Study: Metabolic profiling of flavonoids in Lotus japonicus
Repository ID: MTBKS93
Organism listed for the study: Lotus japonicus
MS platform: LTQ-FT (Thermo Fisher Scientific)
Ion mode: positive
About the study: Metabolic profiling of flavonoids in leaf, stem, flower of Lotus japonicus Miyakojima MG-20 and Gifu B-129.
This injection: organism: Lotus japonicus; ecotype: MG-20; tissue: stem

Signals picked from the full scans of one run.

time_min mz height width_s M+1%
36.07 271.1878 2.8e4 51 15
36.07 235.1803 2.6e4 16 -
36.07 309.9975 1.9e4 8 17
36.09 308.0005 2.0e4 25 -
36.11 711.1762 2.7e4 8 39
36.11 645.2432 2.4e4 8 22
36.14 801.2451 1.4e4 13 41
36.15 761.2527 2.1e4 9 35
36.15 796.2897 2.0e4 12 45
36.17 630.2436 2.2e4 8 27
36.19 552.2219 1.4e4 13 32
36.19 304.6407 9.4e3 26 36
36.21 249.2058 1.9e4 33 9
36.21 544.2961 9.4e3 7 -
36.22 309.9975 1.9e4 9 -
36.26 235.1803 2.8e4 29 -
36.27 514.2856 1.7e4 10 25
36.27 426.2333 1.7e4 10 -
36.27 758.2859 9.4e3 8 29
36.29 431.1886 1.4e4 8 31
36.31 428.6359 2.5e4 10 38
36.31 449.1076 2.0e4 9 25
36.31 428.6307 1.1e4 20 40
36.34 617.2484 1.2e4 10 33
36.37 327.1072 3.7e4 5 17
36.37 811.9187 1.6e4 105 -
36.39 691.1541 1.5e4 9 -
36.39 487.2148 1.4e4 20 29
36.39 492.2438 1.1e4 11 -
36.39 810.8928 1.0e4 133 -
36.40 707.1266 2.2e4 9 26
36.40 715.1207 2.0e4 8 34
36.40 741.2723 1.7e4 9 74
36.40 672.1807 1.5e4 9 54
36.40 677.1653 1.4e4 8 30
36.40 706.1188 1.2e4 8 -
36.42 349.0893 1.6e4 10 -
36.42 675.1891 1.6e4 8 30
36.42 509.1310 1.3e4 8 59
36.42 736.3170 1.2e4 9 50
36.42 497.1992 8.8e3 10 -
36.44 1019.2652 2.4e4 9 58
36.44 1017.2535 1.2e4 7 48
36.44 697.1715 1.1e4 8 37
36.44 1049.2753 8.9e3 8 50
36.46 308.0005 1.8e4 9 -
36.46 249.2058 1.5e4 8 -
36.46 609.2672 1.5e4 67 -
36.46 627.1553 1.1e4 10 25
36.46 304.6412 1.0e4 25 21
36.46 562.3412 9.4e3 61 -
36.46 548.2270 8.9e3 23 34
36.47 1118.7211 1.0e4 182 -
36.47 405.2078 9.4e3 42 -
36.51 593.1336 9.3e3 5 -
36.52 810.3909 1.3e4 132 -
36.52 859.1596 9.3e3 5 -
36.52 430.0837 9.2e3 6 -
36.54 609.1813 2.3e4 6 30
36.54 883.1269 1.2e4 5 50
36.54 875.1324 1.1e4 5 -
36.54 677.1371 1.0e4 5 -
36.57 659.2589 1.8e4 7 31
36.59 308.0005 1.9e4 12 -
36.59 248.0560 1.9e4 7 -
36.59 644.2597 1.3e4 8 -
36.60 514.0868 3.7e4 9 54
36.60 812.9903 2.8e4 29 -
36.60 505.5940 2.0e4 9 53
36.60 522.0735 1.4e4 7 38
36.60 258.5477 1.2e4 13 25
36.60 258.5489 1.2e4 13 25
36.60 1255.2451 1.2e4 5 115
36.60 689.0715 1.1e4 6 -
36.60 337.0720 1.0e4 7 49
36.60 566.2377 9.7e3 20 -
36.60 1051.0942 9.3e3 6 -
36.60 337.0691 9.1e3 9 54
36.60 473.1805 8.3e3 9 -
36.62 1103.3859 2.7e4 9 69
36.62 533.0692 1.8e4 10 25
36.62 526.0694 1.2e4 7 -
36.62 1050.1329 9.5e3 8 -
36.64 818.9816 3.3e4 29 -
36.64 249.2059 1.7e4 15 -
36.64 1027.1757 1.4e4 8 54
36.65 333.0568 3.2e4 10 22
36.65 803.1682 2.8e4 6 60
36.65 495.1265 2.2e4 8 -
36.65 309.9975 1.9e4 5 -
36.65 1050.2198 1.9e4 5 96
36.65 657.1658 1.5e4 7 -
36.65 813.9937 9.8e3 27 -
36.65 1297.7752 8.5e3 4 95
36.67 495.1360 9.0e3 10 47
36.68 1127.1956 3.7e4 5 52
36.68 1135.1898 3.0e4 6 65
36.68 845.1965 2.2e4 3 57
36.68 1097.2643 2.1e4 7 -
36.68 820.9791 1.4e4 9 -
36.68 556.1154 8.5e3 4 -
36.70 642.1744 2.7e4 5 -
36.70 672.1329 1.3e4 13 -
36.70 1134.2781 1.1e4 6 63
36.72 235.1803 3.0e4 9 -
36.73 1158.3371 2.9e4 10 -
36.73 579.2020 1.2e4 13 -
36.75 309.9976 2.1e4 17 -
36.75 290.5875 1.4e4 9 -
36.75 478.9865 1.4e4 9 -
36.75 1303.3922 1.1e4 8 -
36.76 216.5562 3.6e4 6 23
36.76 216.5573 3.3e4 10 26
36.76 287.0550 2.5e4 10 -
36.76 362.6147 2.3e4 7 36
36.76 308.0006 2.1e4 19 -
36.76 362.6111 1.2e4 9 65
36.76 1309.4607 9.5e3 5 -
36.78 216.5547 2.4e4 9 35
36.78 1179.2664 1.8e4 11 57
36.78 887.2258 1.7e4 11 99
36.78 480.9839 1.4e4 14 -
36.78 457.2407 1.3e4 8 -
36.78 1159.3395 1.1e4 9 -
36.79 376.0380 3.6e4 53 -
36.79 1017.3440 3.0e4 7 60
36.79 362.6154 2.3e4 7 35
36.79 1163.4019 1.4e4 8 -
36.79 1176.3077 1.2e4 10 157
36.79 589.6596 1.1e4 9 44
36.79 1471.4323 9.1e3 7 -
36.79 217.0579 8.3e3 9 -
36.81 289.5900 2.9e4 11 28
36.81 1325.3732 1.6e4 8 -
36.81 1219.2487 1.4e4 11 46
36.81 1465.3886 1.0e4 6 137
36.82 249.2059 1.7e4 14 -
36.82 617.1269 8.4e3 11 -
36.84 1211.2523 1.2e4 10 52
36.85 817.9884 2.0e4 29 -
36.85 787.2292 1.5e4 9 -
36.85 1134.7796 1.2e4 5 -
36.87 1073.2757 3.2e4 10 59
36.87 271.1878 2.2e4 7 -
36.87 380.0319 1.4e4 8 -
36.89 1092.2490 2.0e4 6 95
36.89 1136.1928 1.9e4 10 97
36.89 845.1967 1.6e4 8 99
36.89 819.9852 1.1e4 28 -
36.90 248.0567 1.7e4 13 -
36.90 674.1305 1.3e4 13 -
36.90 547.6294 1.1e4 14 64
36.92 1127.1949 3.6e4 10 51
36.92 235.1802 2.7e4 5 -
36.92 1298.2749 1.0e4 6 -
36.92 258.5488 8.5e3 14 42
36.93 1135.1895 2.9e4 10 -
36.93 803.1682 2.7e4 10 91
36.95 1043.1377 3.1e4 8 42
36.95 505.6013 2.5e4 9 50
36.95 517.0859 1.8e4 12 28
36.95 1008.1918 1.5e4 7 113
36.95 505.5945 9.8e3 10 54
36.95 258.5476 8.5e3 10 42
36.97 761.1396 3.2e4 7 70
36.97 1051.1319 2.6e4 8 52
36.97 1050.2206 2.0e4 9 115
36.97 734.2794 1.8e4 7 -
36.97 1103.3857 1.7e4 12 65
36.97 333.0561 1.7e4 4 -
36.97 1055.1288 1.3e4 8 -
36.97 989.2185 1.1e4 9 -
36.98 949.2599 2.6e4 7 45
37.00 514.0868 2.2e4 8 52
37.00 271.1877 2.2e4 5 27
37.00 556.1155 1.8e4 11 -
37.00 1267.3936 1.5e4 11 -
37.03 311.9945 8.8e3 29 -
37.06 811.4173 3.8e4 40 -
37.06 580.2530 1.1e4 10 -
37.06 721.2334 9.8e3 7 54
37.06 756.2707 8.7e3 7 -
37.08 308.0005 1.9e4 19 -
37.08 611.2333 1.6e4 9 37
37.08 679.2204 1.4e4 8 31
37.08 628.2597 1.2e4 9 -
37.08 674.2652 1.2e4 10 41
37.11 309.9976 2.0e4 15 -
37.11 633.2148 9.9e3 10 47
37.13 444.2227 2.7e4 9 25
37.13 449.1712 1.0e4 7 30
37.13 631.1629 8.5e3 9 -
37.15 581.1498 1.4e4 9 28
37.16 800.2600 1.2e4 11 34
37.18 900.2763 9.4e3 7 -
37.18 786.3020 8.8e3 8 42
37.23 997.3174 9.2e3 9 56
37.25 811.9184 1.3e4 37 -
37.25 405.2078 9.1e3 17 -
37.27 1123.6323 1.7e4 38 68
37.27 810.3909 1.2e4 37 84
37.27 540.6120 1.1e4 29 -
37.28 1094.4690 1.0e4 16 61
37.30 1125.6828 3.7e4 37 -
37.30 235.1803 2.5e4 26 -
37.30 304.6407 9.3e3 37 34
37.32 540.9465 1.1e4 34 -
37.35 1126.6855 9.2e3 29 -
37.37 271.1878 2.9e4 10 -
37.39 249.2059 2.0e4 24 -
37.39 617.2773 9.7e3 7 -
37.40 308.0005 2.0e4 8 20
37.40 1347.5145 8.5e3 10 38
37.40 612.3221 8.4e3 9 -
37.42 378.1358 9.4e3 7 -
37.43 559.1807 1.5e4 8 44
37.45 235.1802 2.5e4 5 19
37.45 487.0761 1.9e4 4 -
37.45 589.1914 1.8e4 8 38
37.45 360.6173 1.5e4 8 40
37.45 1203.3396 1.4e4 6 65
37.45 360.6190 1.1e4 10 57
37.45 360.6136 8.9e3 7 69
37.45 1257.2578 8.8e3 4 -
37.46 378.0351 3.5e4 17 -
37.46 484.0761 2.4e4 9 35
37.46 1073.3746 1.7e4 20 60
37.46 243.5423 9.7e3 12 31
37.46 1265.2523 9.2e3 4 -
37.48 475.5843 1.3e4 33 -
37.48 954.1878 1.3e4 22 -
37.48 476.0921 1.3e4 8 -
37.48 672.1328 1.1e4 6 -
37.50 818.9814 3.0e4 34 -
37.50 992.1140 3.0e4 33 -
37.50 717.1266 1.9e4 8 -
37.50 891.2341 1.1e4 6 -
37.51 812.9899 2.3e4 33 33
37.51 478.9863 1.2e4 16 -
37.51 820.9784 1.1e4 30 -
37.53 308.0004 1.7e4 7 -
37.53 573.2223 8.8e3 11 -
37.54 503.0584 1.6e4 19 -
37.58 309.9976 2.4e4 38 -
37.58 249.2060 1.4e4 12 -
37.58 665.2810 9.5e3 10 -
37.59 817.9882 1.8e4 34 -
37.59 465.1203 1.3e4 27 50
37.61 235.1803 3.1e4 4 17
37.61 354.1758 2.1e4 17 -
37.61 467.0983 1.4e4 24 -
37.62 815.9909 1.8e4 32 -
37.62 380.0321 1.6e4 43 -
37.62 465.1221 1.4e4 17 -
37.62 996.1095 1.0e4 25 -
37.62 232.5553 8.3e3 11 -
37.64 359.1312 1.5e4 12 -
37.67 475.5906 2.7e4 34 16
37.67 1180.7196 1.6e4 24 73
37.67 990.1108 1.1e4 22 -
37.67 1417.2497 1.1e4 22 73
37.67 748.2954 8.5e3 8 -
37.69 993.1071 3.1e4 25 72
37.69 243.5432 1.1e4 14 35
37.69 243.5423 9.7e3 15 38
37.69 983.0826 9.7e3 23 -
37.69 1094.4688 8.9e3 6 -
37.70 271.1879 1.8e4 17 -
37.70 249.2059 1.4e4 9 -
37.70 484.5778 1.3e4 8 -
37.70 609.2176 8.6e3 6 -
37.72 1412.7676 9.9e3 19 104
37.73 1447.2105 1.5e4 21 -
37.73 1180.2178 1.5e4 14 -
37.75 235.1803 2.6e4 10 -
37.77 465.0773 1.0e4 12 -
37.78 232.5542 2.4e4 8 -
37.78 480.9837 1.5e4 16 -
37.80 378.0350 3.8e4 9 -
37.81 304.0532 3.2e4 9 -
37.81 482.9811 8.9e3 15 -
37.83 465.1143 2.2e4 9 -
37.88 235.1803 2.8e4 11 -
37.88 819.9853 9.6e3 33 -
37.89 1448.2134 1.0e4 6 71
37.91 280.4286 1.6e4 9 39
37.91 421.1353 1.1e4 6 58
37.92 420.6337 2.9e4 10 39
37.92 995.1064 2.0e4 25 -
37.92 674.1301 1.6e4 20 -
37.92 1359.2891 1.6e4 9 66
37.92 280.4263 1.3e4 10 50
37.92 672.1331 1.2e4 10 -
37.92 280.4239 1.2e4 6 47
37.92 1367.2831 1.1e4 8 61
37.92 431.6328 9.4e3 10 26
37.94 581.1498 1.9e4 8 -
37.94 1327.3518 1.5e4 8 67
37.94 431.6296 1.0e4 10 -
37.95 904.2101 1.9e4 9 101
37.95 487.0765 1.9e4 13 -
37.95 672.1626 1.1e4 9 66
37.95 879.2314 8.6e3 7 -
37.97 587.2382 1.3e4 9 -
37.99 484.0761 2.6e4 11 42
38.00 271.1878 3.1e4 9 -
38.04 668.3005 1.7e4 11 -
38.05 271.1878 2.9e4 20 -
38.10 619.2018 2.9e4 13 32
38.10 654.2388 2.6e4 12 31
38.10 309.9975 2.0e4 10 -
38.10 659.1942 1.8e4 12 29
38.13 308.0005 2.2e4 11 -
38.15 249.2059 2.0e4 24 -
38.15 447.1284 1.3e4 9 23
38.19 540.6120 1.3e4 37 -
38.20 308.0002 1.9e4 6 -
38.27 235.1803 2.7e4 18 -
38.32 853.2751 2.6e4 11 108
38.32 308.0004 2.1e4 16 -
38.32 1126.6860 1.3e4 36 -
38.33 1273.4376 1.7e4 12 72
38.33 341.1383 1.4e4 8 14
38.33 854.2786 1.1e4 13 -
38.33 1063.3763 1.0e4 8 65
38.33 598.2490 9.0e3 6 -
38.37 309.9975 2.0e4 15 -
38.39 725.2282 8.6e3 8 42
38.40 644.2592 1.7e4 10 29
38.42 271.1877 2.6e4 5 -
38.42 484.2386 1.8e4 10 27
38.44 235.1803 2.5e4 26 -
38.44 489.1939 1.1e4 9 -
38.45 581.1134 1.4e4 9 41
38.47 561.8394 1.4e4 50 71
38.47 304.6406 9.6e3 44 -
38.49 271.1877 2.9e4 6 -
38.50 1123.6321 1.9e4 52 66
38.57 833.2471 1.1e4 9 40
38.57 405.2077 9.5e3 56 -
38.59 828.2914 2.3e4 9 35
38.59 480.1125 1.4e4 5 -
38.59 683.2920 9.2e3 13 -
38.60 793.2544 2.9e4 9 34
38.60 318.0685 9.3e3 4 -
38.62 271.1878 3.4e4 12 17
38.62 665.2812 1.2e4 8 41
38.65 1023.1382 1.8e4 8 35
38.65 880.4742 1.5e4 8 39
38.65 674.1303 1.0e4 9 -
38.65 863.4474 9.8e3 7 -
38.65 672.1328 8.3e3 14 -
38.67 317.0620 1.4e4 12 -
38.67 817.9878 1.1e4 12 -
38.68 1019.1422 3.8e4 9 49
38.68 489.6062 3.5e4 10 46
38.68 1087.3905 2.9e4 11 56
38.68 501.0915 2.6e4 15 28
38.68 489.5998 1.7e4 10 35
38.68 250.5501 1.2e4 10 21
38.70 1129.3958 2.9e4 9 56
38.70 308.0005 2.2e4 29 18
38.70 976.2014 2.1e4 7 97
38.70 884.2812 2.0e4 8 59
38.70 506.0778 1.3e4 8 38
38.70 517.0741 1.2e4 14 -
38.70 240.0589 1.1e4 12 -
38.70 510.0748 1.0e4 10 -
38.70 995.1864 9.8e3 6 -
38.72 459.2223 2.0e4 12 -
38.72 1151.3770 1.1e4 7 -
38.73 479.1298 1.6e4 10 -
38.73 652.2809 1.4e4 9 -
38.75 437.1442 2.1e4 11 19
38.75 657.2363 1.8e4 9 44
38.76 1270.5363 1.7e4 13 82
38.76 821.0895 1.6e4 8 37
38.76 685.1969 1.0e4 7 -
38.78 813.0952 1.6e4 8 41
38.78 592.1810 1.0e4 6 77
38.78 797.1227 9.9e3 8 -
38.80 939.3119 3.0e4 9 44
38.80 850.2759 2.8e4 10 45
38.80 249.2058 1.6e4 8 -
38.80 515.2122 1.4e4 10 -
38.80 539.0942 1.1e4 5 -
38.81 334.1504 1.5e4 6 -
38.81 222.4342 1.2e4 8 36
38.81 510.2234 9.5e3 7 -
38.81 890.2678 9.4e3 11 -
38.81 222.4328 8.3e3 9 53
38.83 729.2105 2.3e4 9 40
38.83 333.6460 2.2e4 9 51
38.83 594.2180 1.3e4 8 27
38.83 1107.2942 1.2e4 12 63
38.83 673.2468 1.2e4 8 -
38.83 633.1837 9.0e3 8 63
38.84 721.2164 1.9e4 8 38
38.84 344.6402 1.1e4 7 -
38.84 440.5697 9.7e3 7 -
